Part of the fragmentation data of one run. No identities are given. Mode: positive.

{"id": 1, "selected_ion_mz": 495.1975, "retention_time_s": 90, "peakList": [[194.9936, 47], [209.0758, 54], [261.0900, 45], [265.0056, 45], [268.1542, 41], [295.8193, 45], [308.1039, 45], [314.0615, 52], [316.0200, 50], [337.1037, 999], [337.1871, 41], [338.1096, 265], [339.1145, 123], [355.1855, 43], [365.1375, 82], [376.0963, 58], [381.0671, 47], [415.1019, 56], [425.1672, 41]]}

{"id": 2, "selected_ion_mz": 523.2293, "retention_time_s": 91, "peakList": [[184.9785, 65], [208.9838, 51], [230.9473, 70], [282.9078, 57], [321.8998, 59], [337.0988, 116], [338.1062, 81], [353.0680, 59], [365.0779, 57], [365.1354, 999], [366.1378, 275], [367.1419, 86], [471.0943, 54]]}

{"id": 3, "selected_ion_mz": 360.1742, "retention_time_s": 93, "peakList": [[105.0338, 340], [117.0678, 37], [123.0427, 38], [128.1042, 35], [140.0461, 130], [141.0508, 37], [142.0798, 37], [147.0421, 35], [155.0693, 40], [156.0974, 46], [163.0748, 999], [164.0771, 170], [165.0827, 46], [177.0403, 38], [181.0470, 44], [182.0511, 40], [183.1472, 38], [199.0585, 124], [222.1146, 40], [226.9915, 42], [227.1803, 38], [230.1044, 44], [231.0321, 38], [258.0483, 49], [272.0821, 46], [319.0280, 46], [320.1084, 40], [343.0575, 38]]}

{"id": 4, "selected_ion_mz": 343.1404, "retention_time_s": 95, "peakList": [[105.0322, 900], [106.0430, 46], [108.0524, 46], [121.0659, 53], [123.0824, 46], [141.0956, 55], [145.0215, 58], [163.0742, 999], [164.0778, 201], [165.0757, 44], [171.0602, 60], [181.0870, 46], [182.0846, 42], [183.0966, 99], [184.1009, 92], [211.0440, 44], [226.0907, 65], [235.1053, 67], [246.0860, 62], [264.0809, 48], [281.0151, 44], [283.2592, 51], [288.1419, 53], [294.0645, 51], [300.0714, 53], [341.1319, 53], [341.2426, 35]]}

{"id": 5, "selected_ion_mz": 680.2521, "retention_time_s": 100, "peakList": [[95.0834, 92], [105.0332, 47], [229.0540, 55], [278.0369, 64], [293.9213, 52], [308.1599, 47], [319.0279, 47], [330.0662, 55], [334.9822, 55], [337.1065, 882], [338.1044, 206], [343.1495, 57], [365.1355, 999], [366.1386, 307], [367.1420, 55], [368.1423, 40], [383.0960, 55], [461.0171, 47], [551.0594, 55], [552.1987, 59], [601.2020, 62], [604.0229, 52], [621.1714, 52], [627.7842, 59], [677.2612, 47], [677.9547, 69]]}

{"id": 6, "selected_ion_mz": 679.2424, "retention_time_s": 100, "peakList": [[163.0685, 60], [267.1039, 52], [280.9651, 60], [299.8751, 52], [311.1792, 52], [312.0636, 65], [335.2078, 55], [337.1035, 813], [338.1063, 194], [344.1815, 52], [353.1167, 79], [354.9760, 63], [355.2083, 60], [362.9274, 55], [365.1350, 999], [365.2187, 60], [366.1393, 134], [367.1407, 131], [367.2123, 52], [413.0591, 55], [418.0644, 55], [418.1823, 60], [435.0341, 63], [452.5190, 63], [497.1553, 55], [524.6824, 57]]}

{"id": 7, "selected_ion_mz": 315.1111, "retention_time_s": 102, "peakList": [[99.0457, 53], [105.0322, 297], [118.0918, 58], [149.0592, 999], [150.0638, 276], [151.0420, 53], [157.0850, 68], [160.0945, 58], [175.9758, 56], [177.0920, 46], [199.1410, 53], [203.8710, 66], [229.0479, 56], [243.1662, 51], [247.1695, 48], [261.0205, 63], [262.0880, 58], [271.0565, 61], [290.7769, 66], [295.0823, 46], [298.1836, 61], [313.0970, 48], [313.1571, 89]]}

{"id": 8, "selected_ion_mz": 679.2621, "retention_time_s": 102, "peakList": [[167.0844, 48], [202.1346, 40], [208.9207, 52], [249.9874, 40], [294.8867, 44], [297.0723, 50], [318.0946, 40], [337.1016, 521], [337.2238, 40], [338.1037, 138], [339.2128, 46], [353.1144, 48], [357.0204, 52], [365.1345, 999], [365.2719, 63], [366.1390, 229], [368.1387, 50], [406.1544, 42], [422.0740, 50], [450.0441, 46], [487.2356, 44], [519.1050, 40], [520.1428, 40], [524.0450, 40], [623.5471, 44], [651.5825, 44], [660.1873, 42]]}

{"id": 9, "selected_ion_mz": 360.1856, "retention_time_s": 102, "peakList": [[105.0321, 330], [106.0352, 86], [163.0746, 999], [164.0800, 154], [177.0640, 47], [181.0920, 47], [192.9945, 43], [199.1747, 43], [202.0356, 47], [208.0595, 50], [235.0291, 54], [288.0744, 77], [302.1413, 43], [331.1507, 43], [341.0535, 47], [342.1632, 54], [358.1633, 56]]}

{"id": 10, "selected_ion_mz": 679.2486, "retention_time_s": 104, "peakList": [[135.0478, 38], [205.9742, 43], [208.0337, 43], [212.1053, 33], [215.9533, 31], [260.9981, 35], [266.9869, 30], [274.0697, 43], [286.0332, 35], [317.0672, 43], [335.1533, 36], [337.1013, 835], [338.1006, 187], [339.1056, 66], [355.1259, 31], [365.1352, 999], [366.1374, 364], [367.1405, 68], [406.1745, 31], [475.6539, 35], [498.1089, 35], [507.1527, 31], [509.1156, 36], [512.1346, 35], [517.1364, 33], [554.9774, 36], [561.1581, 40], [591.0810, 33]]}

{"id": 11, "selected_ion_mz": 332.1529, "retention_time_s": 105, "peakList": [[94.0355, 56], [99.0417, 69], [105.0330, 401], [106.0376, 56], [122.0764, 67], [147.0806, 51], [149.0579, 999], [149.0862, 53], [150.0613, 190], [151.0370, 107], [247.0506, 53], [255.0961, 51], [265.1060, 64], [281.1384, 64], [291.0244, 59], [302.9746, 53], [305.0337, 51], [305.0650, 67], [307.0405, 59], [314.0863, 72]]}

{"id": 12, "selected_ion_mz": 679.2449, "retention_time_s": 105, "peakList": [[274.0466, 52], [288.0778, 54], [333.1180, 49], [337.1026, 564], [338.1089, 139], [355.0771, 47], [365.1342, 999], [365.2832, 47], [366.1403, 361], [366.2908, 52], [366.3784, 49], [397.0703, 47], [403.0750, 57], [459.2130, 57], [495.1005, 47], [509.0572, 49], [511.1361, 47], [513.0438, 47], [521.0771, 59], [560.9790, 47], [572.0805, 47], [594.1299, 49], [625.0721, 47], [651.1307, 47], [654.0053, 47], [676.7696, 47]]}

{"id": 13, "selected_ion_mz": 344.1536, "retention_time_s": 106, "peakList": [[99.0417, 47], [105.0330, 519], [106.0404, 42], [123.1154, 45], [133.0291, 42], [149.0012, 42], [163.0742, 999], [164.0796, 111], [175.1485, 40], [179.0031, 45], [183.0583, 55], [221.0254, 40], [227.0573, 47], [228.0650, 40], [228.1400, 45], [243.1010, 49], [244.0567, 53], [251.9527, 47], [257.0718, 40], [265.0963, 57], [281.0250, 40], [283.0751, 57], [298.1697, 42], [298.9839, 47], [305.2490, 45], [306.0762, 49], [309.0818, 42], [317.1732, 45]]}

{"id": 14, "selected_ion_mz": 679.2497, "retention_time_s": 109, "peakList": [[138.0563, 59], [195.0854, 55], [196.0585, 46], [202.9919, 46], [217.9857, 43], [225.1024, 48], [248.9700, 46], [296.0007, 52], [337.1042, 568], [338.1068, 155], [339.1462, 36], [350.1120, 43], [365.0743, 52], [365.1342, 999], [366.1357, 342], [367.1704, 48], [375.1063, 46], [385.0792, 50], [415.1103, 50], [443.0030, 52], [479.1508, 48], [516.6121, 55], [521.1545, 46], [541.0523, 43]]}

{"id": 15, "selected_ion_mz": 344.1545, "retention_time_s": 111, "peakList": [[105.0323, 457], [106.0366, 75], [107.0370, 36], [116.0676, 39], [127.0062, 43], [141.1051, 36], [163.0746, 999], [163.9002, 39], [164.0792, 189], [165.0780, 77], [167.0690, 34], [173.1314, 34], [193.0746, 39], [229.1177, 43], [242.0607, 45], [254.0304, 37], [265.1288, 36], [285.1684, 41], [292.1278, 45], [301.0900, 39], [302.1241, 39], [305.2596, 39], [336.1877, 46], [342.1559, 37]]}

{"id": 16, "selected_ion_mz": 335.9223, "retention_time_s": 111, "peakList": [[103.0372, 406], [105.0305, 252], [109.0251, 263], [111.0886, 263], [127.0366, 999], [137.0583, 263], [145.0494, 450], [149.0567, 307], [150.0644, 680], [158.9544, 285], [173.0108, 285], [181.0779, 351], [196.0390, 263], [198.0876, 318], [199.0765, 252], [205.0792, 274], [212.0879, 263], [217.0328, 307], [222.0434, 296], [237.0634, 296], [245.0690, 428], [279.2382, 263], [298.3107, 285], [299.1250, 285], [312.1584, 285], [313.0865, 263], [331.6667, 351], [334.1153, 274]]}

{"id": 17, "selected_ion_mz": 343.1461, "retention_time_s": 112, "peakList": [[104.0459, 45], [105.0322, 421], [106.0321, 39], [107.0360, 41], [156.0725, 43], [158.1759, 49], [162.9649, 49], [163.0742, 999], [164.0780, 228], [165.0808, 37], [168.0624, 45], [173.1337, 43], [181.0465, 43], [182.0296, 45], [182.9508, 47], [187.0910, 49], [191.0659, 49], [192.0428, 49], [221.0817, 45], [229.1142, 84], [249.0327, 64], [271.0893, 45], [283.0752, 45], [312.2076, 49], [323.2248, 45], [341.0204, 43], [341.1563, 73], [341.2566, 92]]}

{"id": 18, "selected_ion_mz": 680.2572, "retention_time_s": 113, "peakList": [[122.0369, 40], [135.0107, 38], [156.0750, 46], [182.1020, 38], [210.0804, 42], [237.9365, 42], [265.0413, 38], [311.0542, 40], [322.0926, 36], [337.1019, 531], [338.1061, 95], [365.1339, 999], [366.1395, 329], [367.1373, 46], [373.1181, 44], [436.1917, 40], [441.2304, 38], [481.1153, 40], [486.0601, 38], [495.1403, 40], [530.2529, 40], [549.0402, 38], [564.0345, 59], [598.2805, 38], [620.2747, 48], [668.0671, 48], [676.7850, 49], [678.3168, 72]]}

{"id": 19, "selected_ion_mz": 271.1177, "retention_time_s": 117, "peakList": [[89.0090, 45], [96.9790, 53], [98.9744, 43], [129.0713, 105], [137.0559, 69], [139.0358, 45], [139.0514, 50], [141.0688, 45], [146.0672, 41], [156.0799, 58], [158.0633, 52], [165.0705, 43], [167.0349, 43], [169.0618, 64], [171.0134, 48], [181.0438, 64], [181.0732, 43], [189.0568, 45], [190.9999, 43], [209.0737, 55], [212.0680, 60], [219.0554, 45], [226.0977, 89], [229.1291, 46], [233.0216, 52], [248.0985, 43], [254.0905, 45], [271.1167, 999]]}

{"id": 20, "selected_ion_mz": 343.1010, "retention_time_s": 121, "peakList": [[96.0513, 26], [97.0288, 53], [105.0324, 444], [106.0386, 29], [107.0463, 29], [123.0423, 26], [124.0061, 25], [138.0306, 31], [141.1145, 41], [153.0521, 30], [155.0701, 57], [163.0748, 999], [164.0770, 167], [165.0527, 27], [181.0482, 303], [193.0459, 27], [196.9838, 30], [199.0584, 113], [200.1327, 25], [255.1280, 29], [285.1026, 47], [289.0607, 26], [290.0722, 27], [310.6779, 32], [319.0812, 26], [325.0898, 46], [341.1628, 34], [343.1032, 30]]}

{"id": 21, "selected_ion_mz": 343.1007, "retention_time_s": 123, "peakList": [[93.0338, 63], [105.0321, 633], [106.0345, 129], [110.0079, 70], [120.0617, 75], [123.0428, 58], [126.0312, 65], [127.0389, 58], [129.0872, 58], [130.0875, 63], [132.0975, 63], [141.0201, 58], [155.0702, 85], [163.0746, 999], [164.0784, 187], [165.0782, 58], [177.0588, 63], [181.0489, 376], [182.0550, 73], [187.1074, 65], [193.0495, 73], [195.0354, 61], [199.0615, 104], [208.0739, 58], [283.0451, 61], [285.0548, 75], [317.0956, 65], [325.0948, 109]]}

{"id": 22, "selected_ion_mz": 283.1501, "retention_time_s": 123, "peakList": [[94.0587, 49], [95.0872, 55], [97.0985, 49], [125.1355, 66], [125.9910, 51], [128.0637, 49], [139.1119, 47], [141.0862, 49], [151.9988, 43], [152.0233, 64], [153.0694, 47], [158.1159, 51], [179.0139, 47], [203.1081, 47], [207.0643, 62], [209.1018, 60], [212.0069, 49], [216.0761, 43], [223.0845, 45], [225.1109, 66], [245.2292, 49], [247.2497, 100], [263.1739, 49], [265.1382, 166], [267.1606, 45], [281.0918, 47], [281.1346, 135], [283.1511, 999]]}

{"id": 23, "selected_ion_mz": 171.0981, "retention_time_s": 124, "peakList": [[93.0344, 46], [96.0512, 28], [109.0271, 199], [109.0632, 28], [110.0329, 87], [111.0067, 96], [111.0448, 40], [113.0591, 25], [123.0806, 27], [125.0586, 185], [126.0308, 138], [126.0600, 39], [127.0357, 63], [128.0322, 40], [139.0357, 35], [140.0457, 30], [141.0538, 751], [142.0577, 75], [143.0596, 69], [151.0363, 69], [151.0742, 72], [153.0924, 37], [154.0260, 53], [155.1051, 27], [156.0054, 30], [169.0096, 30], [169.0486, 910], [171.0989, 999]]}

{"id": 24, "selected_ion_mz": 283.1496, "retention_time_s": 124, "peakList": [[115.0737, 59], [119.0855, 78], [134.9992, 70], [137.0955, 62], [139.0368, 64], [153.0250, 56], [156.1147, 73], [171.0999, 95], [181.0812, 70], [182.0886, 64], [185.1679, 59], [194.0371, 84], [201.0111, 59], [215.2001, 59], [220.9840, 64], [221.0786, 90], [222.0049, 59], [223.1358, 59], [229.1171, 59], [242.0822, 120], [251.0982, 59], [256.1101, 73], [264.1422, 70], [265.0995, 62], [265.1386, 109], [277.0001, 59], [281.1360, 118], [283.1522, 999]]}

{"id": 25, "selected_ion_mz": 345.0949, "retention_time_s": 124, "peakList": [[105.0326, 418], [107.0388, 65], [112.9656, 60], [116.0654, 63], [123.0437, 235], [135.0431, 67], [141.0271, 74], [143.1219, 60], [147.0432, 137], [155.0706, 63], [163.0744, 999], [164.0767, 60], [165.0526, 79], [167.0638, 60], [171.0970, 95], [179.0696, 58], [181.0449, 77], [193.0456, 434], [197.1233, 102], [207.0684, 102], [255.8238, 60], [260.0513, 58], [282.0024, 56], [317.0967, 88], [327.0859, 93], [327.1462, 63], [330.1781, 63], [345.0969, 65]]}

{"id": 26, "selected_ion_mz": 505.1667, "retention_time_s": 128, "peakList": [[137.0591, 180], [138.0620, 72], [145.0478, 95], [165.0807, 79], [181.0464, 128], [183.0664, 102], [183.0906, 75], [203.0504, 95], [239.0817, 82], [258.0896, 75], [261.0718, 75], [314.9888, 69], [320.1188, 75], [338.1190, 69], [342.1777, 92], [344.1259, 69], [345.1335, 69], [346.1278, 69], [347.1050, 69], [347.1343, 69], [348.1132, 69], [361.1303, 72], [384.7357, 82], [385.8753, 85], [483.0621, 72], [489.1550, 79], [499.7428, 79], [505.1638, 999]]}

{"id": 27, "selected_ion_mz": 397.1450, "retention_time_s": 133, "peakList": [[95.0833, 38], [110.0695, 42], [115.0758, 44], [123.0426, 40], [129.1029, 38], [167.0714, 194], [167.1485, 46], [183.0690, 38], [187.1018, 44], [197.1288, 38], [201.0533, 44], [201.1266, 55], [209.0770, 999], [210.0826, 175], [213.1134, 46], [214.1095, 40], [215.0688, 38], [217.0707, 47], [251.1233, 90], [254.0524, 40], [295.1302, 42], [307.8422, 49], [322.2459, 40], [350.1043, 44], [365.0095, 42], [374.1210, 42], [378.1851, 49], [397.1454, 839]]}

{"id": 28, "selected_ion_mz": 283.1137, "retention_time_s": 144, "peakList": [[103.0767, 37], [105.0378, 32], [110.0747, 33], [119.0859, 33], [123.0449, 37], [130.0671, 32], [141.0885, 36], [145.0598, 36], [148.0466, 30], [152.0674, 32], [160.0441, 33], [165.0910, 46], [167.0658, 35], [175.1091, 32], [179.1043, 47], [181.0412, 32], [189.1236, 30], [193.0801, 53], [199.0849, 37], [200.0370, 35], [205.1191, 30], [209.0804, 50], [211.1017, 33], [249.1425, 35], [260.1700, 35], [265.1378, 108], [281.1345, 168], [283.1135, 999]]}

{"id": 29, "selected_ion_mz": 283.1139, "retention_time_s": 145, "peakList": [[93.0682, 64], [101.0161, 57], [113.0586, 50], [121.0330, 61], [124.0835, 61], [125.0910, 52], [127.8499, 52], [131.0852, 57], [132.0768, 55], [147.1191, 50], [155.0681, 50], [169.0560, 52], [179.1068, 55], [181.0811, 50], [200.0762, 59], [202.0553, 57], [206.9939, 57], [209.0748, 52], [218.0706, 52], [221.0785, 55], [244.1187, 61], [245.1137, 52], [264.0981, 55], [265.1403, 180], [266.1385, 52], [281.0956, 57], [281.1341, 537], [283.1137, 999]]}

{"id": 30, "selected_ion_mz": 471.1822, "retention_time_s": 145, "peakList": [[96.0181, 29], [112.0861, 30], [116.0717, 48], [120.0805, 29], [123.0801, 31], [129.1006, 30], [140.0438, 39], [172.1096, 30], [179.0669, 43], [185.0409, 30], [191.0520, 30], [192.0794, 33], [209.0778, 102], [215.1154, 35], [221.0608, 34], [225.0707, 51], [234.0819, 36], [243.0865, 138], [267.1349, 31], [281.0648, 30], [283.1454, 39], [318.0873, 46], [325.1417, 31], [349.2269, 30], [362.1284, 38], [389.1078, 38], [448.0267, 30], [471.1819, 999]]}

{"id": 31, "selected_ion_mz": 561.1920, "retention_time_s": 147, "peakList": [[103.0564, 92], [127.0710, 81], [159.0686, 78], [163.0764, 145], [169.1232, 81], [185.0596, 103], [207.0663, 92], [212.0443, 92], [221.1198, 81], [230.1684, 81], [254.0523, 81], [281.0981, 89], [283.1518, 78], [297.0720, 89], [301.1603, 78], [302.1479, 89], [364.1612, 92], [365.1318, 216], [366.1394, 85], [388.1906, 92], [396.9908, 85], [403.1477, 85], [456.1970, 89], [462.1399, 92], [470.1323, 85], [557.6261, 96], [559.2329, 120], [561.1930, 999]]}

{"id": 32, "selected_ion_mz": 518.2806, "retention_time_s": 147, "peakList": [[129.1041, 54], [155.0681, 42], [159.1084, 51], [171.0757, 66], [173.1257, 39], [181.0486, 58], [187.1069, 39], [189.0862, 61], [209.0930, 100], [227.0930, 79], [229.0974, 40], [253.0957, 81], [283.1511, 60], [297.6824, 43], [330.1671, 42], [337.1015, 113], [343.0977, 51], [352.1584, 49], [373.1718, 57], [432.0905, 43], [478.1674, 39], [483.7090, 40], [495.2551, 40], [511.8868, 46], [512.2783, 64], [512.6119, 78], [513.8004, 42], [518.2797, 999]]}

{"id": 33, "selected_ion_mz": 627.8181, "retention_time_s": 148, "peakList": [[199.0399, 85], [265.1379, 370], [265.1642, 88], [267.1200, 78], [281.1386, 85], [282.7206, 85], [283.1508, 999], [284.1554, 265], [337.0980, 116], [338.1040, 112], [365.1353, 462], [365.1968, 85], [366.1348, 95], [369.1786, 136], [370.1859, 85], [402.6718, 82], [419.1054, 109], [433.1504, 109], [467.1370, 116], [467.1826, 163], [474.4489, 88], [480.2145, 82], [518.2741, 95], [526.6786, 82], [540.6312, 82], [545.2684, 92], [598.9612, 85], [627.8265, 272]]}

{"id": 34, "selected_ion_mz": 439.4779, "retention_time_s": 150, "peakList": [[106.0488, 370], [110.0705, 346], [129.1019, 192], [136.0801, 104], [144.0614, 161], [159.1102, 165], [165.0909, 104], [171.0749, 128], [186.1224, 145], [188.1285, 118], [199.0660, 148], [221.0770, 124], [223.0895, 111], [251.1229, 135], [263.1450, 168], [280.1329, 158], [281.1346, 168], [283.0884, 108], [298.1376, 141], [430.4769, 336], [430.7222, 400], [431.2344, 175], [434.1873, 111], [434.9748, 474], [435.2268, 662], [435.4704, 262], [437.1721, 121], [439.4763, 999]]}

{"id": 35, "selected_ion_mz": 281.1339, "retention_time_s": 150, "peakList": [[93.0356, 69], [95.0445, 81], [99.0436, 75], [101.0561, 66], [111.1179, 72], [120.0791, 60], [122.9831, 63], [125.0999, 66], [126.9792, 78], [141.0979, 81], [149.0085, 69], [149.0244, 72], [165.0858, 78], [197.0311, 75], [199.0357, 66], [205.0450, 63], [209.1190, 81], [212.0618, 66], [223.1025, 66], [223.1395, 66], [251.0320, 66], [251.1013, 69], [262.1362, 66], [263.0834, 66], [263.1318, 63], [265.1383, 361], [272.1343, 66], [281.1354, 999]]}

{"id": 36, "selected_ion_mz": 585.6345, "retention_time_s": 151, "peakList": [[110.0683, 55], [167.0688, 39], [186.1222, 61], [187.0447, 44], [241.1427, 39], [253.0950, 57], [267.1630, 87], [281.1330, 44], [283.1507, 128], [325.1602, 44], [337.1088, 42], [341.1298, 39], [343.1412, 60], [343.2126, 42], [365.1310, 63], [388.2181, 41], [404.1373, 41], [411.0853, 39], [443.0966, 44], [446.7600, 44], [471.8541, 47], [477.6893, 44], [540.9733, 39], [541.3109, 39], [550.3243, 41], [550.9376, 41], [580.2900, 47], [585.6333, 999]]}

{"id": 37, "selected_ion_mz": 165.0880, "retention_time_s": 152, "peakList": [[105.0331, 999], [105.0684, 84], [106.0365, 124], [106.0509, 77], [107.0832, 74], [108.0937, 71], [109.0493, 131], [109.0632, 198], [110.0558, 118], [119.0877, 87], [120.0791, 94], [121.0592, 71], [123.0647, 87], [128.0569, 87], [131.0504, 77], [132.0494, 81], [133.0732, 81], [137.0574, 104], [139.9831, 87], [140.0678, 71], [145.0522, 104], [146.9928, 87], [148.0785, 77], [149.0583, 161], [162.0473, 91], [163.0407, 81], [163.0736, 357], [165.0878, 222]]}

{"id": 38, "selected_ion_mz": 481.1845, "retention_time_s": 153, "peakList": [[103.0484, 71], [120.0812, 82], [122.0340, 127], [137.0592, 969], [166.0777, 58], [167.0711, 82], [193.0652, 63], [194.0707, 68], [204.1226, 112], [211.0744, 91], [221.0611, 124], [222.0668, 65], [223.0711, 98], [237.0884, 80], [250.0617, 60], [265.0844, 112], [271.1011, 71], [282.0890, 63], [285.1130, 230], [297.1102, 255], [309.1127, 94], [313.1109, 60], [315.1204, 999], [316.1216, 179], [327.1196, 74], [328.1183, 72], [337.1027, 120], [401.1379, 71]]}

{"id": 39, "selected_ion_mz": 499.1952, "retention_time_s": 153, "peakList": [[96.0434, 63], [122.0330, 168], [137.0590, 873], [138.0640, 86], [149.0570, 63], [153.0691, 82], [165.0738, 88], [181.0600, 126], [183.0798, 84], [193.0626, 86], [198.0638, 75], [205.1201, 84], [211.0718, 93], [230.0538, 63], [238.0591, 65], [271.0955, 999], [272.0990, 261], [273.1069, 189], [281.1276, 72], [283.1452, 100], [285.1096, 77], [295.1870, 79], [297.1110, 109], [301.1075, 72], [443.2621, 63], [494.4546, 65], [497.1705, 63], [497.2559, 116]]}

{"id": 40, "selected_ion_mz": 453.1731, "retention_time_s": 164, "peakList": [[93.0376, 115], [96.0882, 108], [110.0358, 90], [122.0193, 90], [139.0368, 93], [140.0458, 155], [141.1168, 83], [149.0959, 83], [153.0546, 119], [155.0687, 169], [166.0618, 93], [171.0620, 147], [179.0660, 133], [181.0476, 708], [182.0490, 270], [185.1138, 86], [192.0746, 140], [193.0828, 151], [209.0798, 446], [210.0837, 237], [225.0718, 93], [227.0914, 999], [249.1174, 90], [255.0263, 93], [325.0905, 241], [334.1530, 86], [343.1070, 119], [344.1076, 90]]}

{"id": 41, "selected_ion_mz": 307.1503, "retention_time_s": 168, "peakList": [[98.9724, 66], [141.0536, 75], [151.0491, 97], [154.9592, 78], [161.0265, 66], [167.0688, 66], [177.1274, 137], [181.0479, 169], [184.1304, 75], [203.0683, 72], [209.0815, 69], [223.0250, 66], [228.1640, 66], [241.0459, 81], [246.1046, 66], [251.1216, 72], [255.0424, 81], [261.0653, 69], [265.0541, 78], [277.0642, 94], [279.0620, 78], [286.0716, 131], [287.1942, 78], [289.1436, 169], [290.1295, 81], [292.2057, 75], [305.1339, 72], [307.1501, 999]]}

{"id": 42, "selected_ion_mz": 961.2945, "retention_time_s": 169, "peakList": [[117.0677, 70], [137.0583, 65], [181.0487, 999], [182.0500, 156], [186.1023, 73], [199.0551, 115], [204.0838, 63], [207.0697, 65], [227.0632, 73], [249.1141, 118], [301.0944, 65], [307.0765, 123], [325.0911, 88], [325.1181, 108], [343.1049, 256], [344.1022, 130], [475.1210, 115], [476.1205, 65], [505.1293, 138], [508.1556, 78], [523.1511, 75], [550.1305, 78], [581.1843, 83], [601.1882, 65], [619.2003, 80], [620.8091, 65], [928.3365, 65], [949.4753, 65]]}

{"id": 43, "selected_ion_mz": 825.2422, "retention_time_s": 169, "peakList": [[123.0448, 82], [173.0786, 62], [181.0481, 999], [182.0519, 128], [199.0602, 90], [207.0629, 149], [218.1088, 62], [231.0672, 193], [238.1296, 62], [241.0649, 90], [296.1370, 64], [307.0789, 64], [315.1299, 64], [343.1008, 267], [361.1869, 64], [421.2163, 69], [429.1147, 69], [451.1198, 67], [482.1666, 67], [486.1737, 64], [505.1315, 205], [506.1318, 123], [523.1458, 72], [550.1697, 100], [563.1704, 113], [685.1987, 103], [821.9885, 80], [822.3647, 77]]}

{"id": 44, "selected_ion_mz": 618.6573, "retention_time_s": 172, "peakList": [[122.0802, 71], [129.1017, 113], [157.0601, 75], [159.1124, 59], [181.0477, 69], [186.1258, 88], [187.1082, 118], [189.0877, 66], [205.1192, 109], [217.0813, 80], [229.1156, 64], [244.1252, 59], [279.0822, 69], [280.1261, 61], [303.1281, 80], [307.1495, 108], [337.1032, 55], [352.1580, 66], [367.1436, 71], [426.2366, 59], [437.1818, 64], [445.1941, 61], [453.1697, 61], [480.2080, 64], [481.7435, 55], [579.2907, 54], [590.9020, 68], [618.6566, 999]]}

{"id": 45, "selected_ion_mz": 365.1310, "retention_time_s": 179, "peakList": [[111.0069, 48], [112.0841, 34], [121.0628, 59], [127.0465, 34], [131.0485, 31], [132.0449, 33], [135.0801, 30], [141.0909, 35], [166.0888, 33], [179.0635, 43], [192.1502, 33], [193.0746, 31], [194.0676, 33], [201.0816, 34], [218.1301, 56], [223.1677, 30], [236.1389, 108], [239.0327, 30], [249.1865, 31], [275.0778, 30], [283.1421, 34], [294.0611, 31], [304.1594, 31], [307.1545, 56], [309.2096, 39], [317.1026, 30], [327.0916, 43], [365.1344, 999]]}

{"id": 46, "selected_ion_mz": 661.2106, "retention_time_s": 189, "peakList": [[137.0590, 65], [149.0591, 73], [151.0370, 74], [152.0391, 46], [153.0491, 55], [177.0530, 173], [181.0476, 999], [182.0516, 235], [183.0539, 45], [199.0593, 227], [207.0656, 46], [209.0807, 78], [221.1230, 50], [269.0830, 63], [273.1100, 63], [301.1059, 142], [302.1093, 50], [309.1133, 50], [319.1174, 309], [320.1216, 108], [325.0910, 97], [327.1289, 42], [341.1578, 52], [343.0997, 212], [351.2176, 48], [365.1329, 54], [367.2122, 45], [403.1385, 58]]}

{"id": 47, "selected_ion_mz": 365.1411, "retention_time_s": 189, "peakList": [[103.0525, 236], [108.0482, 226], [110.0350, 236], [111.0802, 236], [127.0734, 245], [133.1002, 255], [139.1118, 264], [149.0571, 245], [152.0649, 245], [167.0687, 999], [181.0432, 217], [195.1020, 245], [199.1396, 236], [202.0554, 236], [243.0943, 481], [248.1380, 471], [249.1421, 405], [271.1547, 217], [289.0673, 226], [291.1796, 217], [293.1038, 217], [300.3641, 226], [309.2027, 330], [319.1131, 311], [331.1903, 311], [363.1357, 236], [363.1790, 358], [363.2103, 433]]}

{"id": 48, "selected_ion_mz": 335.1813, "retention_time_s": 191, "peakList": [[91.0520, 88], [106.0284, 111], [119.0878, 69], [129.0917, 69], [131.0644, 75], [147.0420, 102], [148.0273, 88], [149.0583, 269], [150.0634, 128], [167.0720, 79], [181.0439, 79], [181.0840, 138], [183.0924, 79], [190.0724, 75], [192.0979, 82], [205.0821, 134], [227.1143, 72], [238.1206, 75], [256.1642, 79], [279.1485, 79], [281.1651, 88], [290.1365, 75], [298.1699, 79], [301.1675, 75], [313.1252, 72], [316.2040, 72], [333.1735, 115], [335.1821, 999]]}

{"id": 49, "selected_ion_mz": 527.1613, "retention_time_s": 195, "peakList": [[110.0336, 55], [125.0578, 125], [140.0500, 51], [145.1076, 53], [149.0570, 49], [152.0368, 49], [153.0534, 104], [181.0489, 999], [182.0492, 82], [185.0806, 219], [198.0901, 51], [199.0565, 239], [226.0682, 49], [231.0643, 106], [233.0780, 51], [267.1590, 66], [278.1315, 59], [317.2191, 53], [325.0889, 96], [329.0936, 53], [343.1041, 174], [344.1068, 102], [365.1364, 92], [396.6661, 51], [408.1157, 57], [421.1591, 51], [493.1423, 51], [525.2438, 65]]}

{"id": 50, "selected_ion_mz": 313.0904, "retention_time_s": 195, "peakList": [[91.0551, 117], [105.0329, 353], [105.0663, 71], [108.0198, 112], [131.0469, 168], [143.1102, 64], [149.0594, 999], [149.1007, 64], [151.0387, 666], [152.0413, 117], [157.0376, 76], [165.0661, 81], [169.0490, 130], [173.0988, 66], [193.0818, 66], [193.1215, 69], [229.2013, 69], [237.0886, 92], [251.1064, 109], [255.1017, 142], [257.1483, 81], [275.2034, 64], [279.1383, 183], [293.1714, 74], [295.0815, 183], [295.1871, 64], [296.1893, 102], [311.1795, 89]]}

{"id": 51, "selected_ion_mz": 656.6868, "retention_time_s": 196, "peakList": [[129.1013, 79], [131.0860, 47], [132.0965, 61], [151.0392, 53], [159.1124, 47], [181.0488, 77], [182.0456, 69], [189.0795, 56], [199.0672, 101], [215.1022, 48], [217.0788, 48], [298.1309, 57], [325.1958, 45], [337.0995, 67], [337.1934, 51], [338.2028, 45], [339.1631, 55], [343.1017, 100], [344.1071, 51], [352.1907, 59], [410.2252, 47], [425.1386, 56], [473.7693, 55], [553.7917, 52], [604.3110, 45], [652.8425, 55], [653.8303, 55], [656.6864, 999]]}

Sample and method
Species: Homo sapiens
Instrument: maXis
Study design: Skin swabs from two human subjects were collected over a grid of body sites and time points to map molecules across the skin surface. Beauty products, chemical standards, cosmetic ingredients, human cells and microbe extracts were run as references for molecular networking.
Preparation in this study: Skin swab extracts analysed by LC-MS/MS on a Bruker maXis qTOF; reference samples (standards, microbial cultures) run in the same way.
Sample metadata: material: skin swab
Data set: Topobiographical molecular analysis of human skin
